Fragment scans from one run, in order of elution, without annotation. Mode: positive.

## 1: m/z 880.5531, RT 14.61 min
mz=86.0971 int=15, mz=125.0001 int=7, mz=184.0735 int=100, mz=185.0770 int=6, mz=880.5533 int=10.

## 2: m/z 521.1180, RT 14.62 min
mz=91.0579 int=9, mz=149.0448 int=6, mz=167.0554 int=12, mz=184.0732 int=5, mz=223.0636 int=83, mz=225.0429 int=50, mz=227.0235 int=6, mz=281.0510 int=16, mz=297.0829 int=19, mz=299.0618 int=100, mz=344.9763 int=6, mz=418.9937 int=5, mz=503.1081 int=14, mz=521.1196 int=14.

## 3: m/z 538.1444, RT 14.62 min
mz=73.0475 int=4, mz=86.0971 int=9, mz=91.0579 int=8, mz=149.0447 int=7, mz=167.0555 int=9, mz=184.0734 int=100, mz=223.0636 int=64, mz=225.0430 int=35, mz=281.0511 int=11, mz=297.0826 int=11, mz=299.0618 int=79, mz=344.9759 int=5, mz=418.9956 int=4, mz=503.1077 int=8, mz=521.1185 int=61.

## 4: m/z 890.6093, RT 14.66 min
mz=86.0971 int=14, mz=125.0000 int=6, mz=184.0735 int=100, mz=890.6150 int=16.

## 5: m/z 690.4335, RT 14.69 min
mz=86.0971 int=11, mz=125.0002 int=6, mz=184.0735 int=100, mz=672.4230 int=8, mz=690.4332 int=24.

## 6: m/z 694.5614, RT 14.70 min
mz=71.0414 int=11, mz=86.0971 int=15, mz=125.0005 int=6, mz=184.0734 int=100, mz=613.4843 int=6, mz=694.5592 int=40.

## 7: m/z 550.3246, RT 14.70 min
mz=71.0446 int=2, mz=71.0480 int=15, mz=86.0972 int=3, mz=124.9377 int=37, mz=142.9482 int=41, mz=184.0733 int=18, mz=448.3743 int=18, mz=550.3241 int=100.

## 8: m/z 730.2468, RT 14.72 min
mz=86.0970 int=14, mz=125.0002 int=6, mz=184.0734 int=100, mz=185.0768 int=4, mz=730.2552 int=7.

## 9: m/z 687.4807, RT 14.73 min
mz=86.0969 int=6, mz=125.0006 int=4, mz=184.0734 int=43, mz=185.0779 int=3, mz=211.0595 int=2, mz=263.1254 int=7, mz=319.1539 int=3, mz=337.2759 int=3, mz=431.2798 int=3, mz=531.3699 int=2, mz=599.3919 int=11, mz=687.4814 int=100.

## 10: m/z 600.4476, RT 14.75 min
mz=86.0970 int=14, mz=89.0603 int=5, mz=125.0000 int=5, mz=133.0649 int=8, mz=161.0601 int=13, mz=179.0708 int=14, mz=184.0733 int=100, mz=185.0773 int=5, mz=189.0551 int=8, mz=197.0809 int=4, mz=207.0657 int=33, mz=225.0757 int=83, mz=299.1495 int=10, mz=411.2745 int=44, mz=523.4002 int=43, mz=583.4222 int=5.

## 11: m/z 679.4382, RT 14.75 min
mz=70.9368 int=13, mz=86.0970 int=15, mz=125.0003 int=8, mz=184.0734 int=100, mz=185.0772 int=9, mz=679.4323 int=14.

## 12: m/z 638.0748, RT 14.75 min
mz=86.0971 int=17, mz=125.0005 int=7, mz=184.0734 int=100.

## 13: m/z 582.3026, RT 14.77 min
mz=69.0455 int=4, mz=86.0970 int=11, mz=125.0002 int=5, mz=184.0734 int=100, mz=582.3054 int=34.

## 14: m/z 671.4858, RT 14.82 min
mz=71.0951 int=13, mz=86.0970 int=12, mz=124.9997 int=4, mz=184.0734 int=75, mz=335.2195 int=16, mz=391.2464 int=5, mz=671.4860 int=100.

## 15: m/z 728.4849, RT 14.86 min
mz=81.0706 int=4, mz=86.0970 int=17, mz=124.9999 int=7, mz=184.0734 int=100, mz=185.0776 int=5, mz=613.4791 int=5, mz=711.4594 int=13.

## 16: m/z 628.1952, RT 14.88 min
mz=86.0970 int=17, mz=91.0583 int=7, mz=184.0733 int=100, mz=185.0771 int=7, mz=299.0620 int=8, mz=371.0995 int=6, mz=593.1572 int=6.

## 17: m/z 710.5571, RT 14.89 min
mz=60.0817 int=4, mz=70.9531 int=16, mz=86.0972 int=12, mz=125.0001 int=6, mz=184.0734 int=100, mz=185.0774 int=5, mz=710.5547 int=31.

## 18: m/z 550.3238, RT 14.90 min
mz=71.0514 int=3, mz=71.0557 int=10, mz=124.9377 int=39, mz=142.9481 int=41, mz=184.0733 int=17, mz=239.0959 int=2, mz=448.3767 int=16, mz=550.3238 int=100.

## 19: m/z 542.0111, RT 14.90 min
mz=70.9920 int=30, mz=70.9964 int=10, mz=86.0971 int=16, mz=125.0006 int=5, mz=184.0736 int=100, mz=495.7310 int=4, mz=542.0146 int=16.

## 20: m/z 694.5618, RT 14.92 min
mz=86.0970 int=15, mz=125.0001 int=7, mz=184.0734 int=100, mz=185.0767 int=6, mz=694.5573 int=41.

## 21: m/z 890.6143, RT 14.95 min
mz=86.0971 int=14, mz=125.0000 int=6, mz=184.0734 int=100, mz=890.6124 int=16.

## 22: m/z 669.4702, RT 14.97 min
mz=86.0970 int=10, mz=125.0004 int=3, mz=184.0734 int=63, mz=333.2024 int=9, mz=669.4706 int=100.

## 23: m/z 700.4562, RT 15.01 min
mz=86.0970 int=11, mz=124.9999 int=5, mz=184.0734 int=100, mz=700.4537 int=20.

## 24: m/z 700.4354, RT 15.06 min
mz=86.0971 int=14, mz=125.0005 int=6, mz=184.0733 int=100.

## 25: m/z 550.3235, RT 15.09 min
mz=124.9377 int=40, mz=142.9481 int=36, mz=184.0734 int=8, mz=448.3772 int=15, mz=550.3239 int=100.

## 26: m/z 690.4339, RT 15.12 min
mz=86.0970 int=10, mz=125.0000 int=4, mz=184.0734 int=100, mz=672.4233 int=22, mz=690.4324 int=19.

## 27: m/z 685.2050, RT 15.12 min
mz=86.0971 int=18, mz=125.0003 int=8, mz=184.0733 int=100, mz=185.0766 int=7, mz=685.1988 int=8.

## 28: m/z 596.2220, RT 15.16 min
mz=73.0476 int=15, mz=86.0972 int=4, mz=91.0580 int=32, mz=149.0449 int=12, mz=167.0554 int=21, mz=184.0733 int=31, mz=223.0640 int=11, mz=225.0429 int=8, mz=239.0946 int=5, mz=281.0502 int=12, mz=285.0093 int=13, mz=299.0618 int=72, mz=344.9764 int=15, mz=355.0692 int=7, mz=359.0284 int=9, mz=371.1008 int=13, mz=503.1065 int=21, mz=519.1387 int=100, mz=596.2292 int=10.

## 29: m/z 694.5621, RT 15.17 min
mz=70.9754 int=8, mz=70.9798 int=10, mz=86.0970 int=12, mz=125.0002 int=7, mz=184.0734 int=100, mz=185.0760 int=4, mz=659.4879 int=5, mz=694.5558 int=18.

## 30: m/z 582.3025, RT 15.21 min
mz=86.0970 int=13, mz=184.0735 int=100, mz=582.3038 int=33.

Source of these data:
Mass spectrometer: Q Exactive
Sample: run type: standard; material: lipid standard mix; method: reverse phase LC, Q Exactive, positive mode
Dataset: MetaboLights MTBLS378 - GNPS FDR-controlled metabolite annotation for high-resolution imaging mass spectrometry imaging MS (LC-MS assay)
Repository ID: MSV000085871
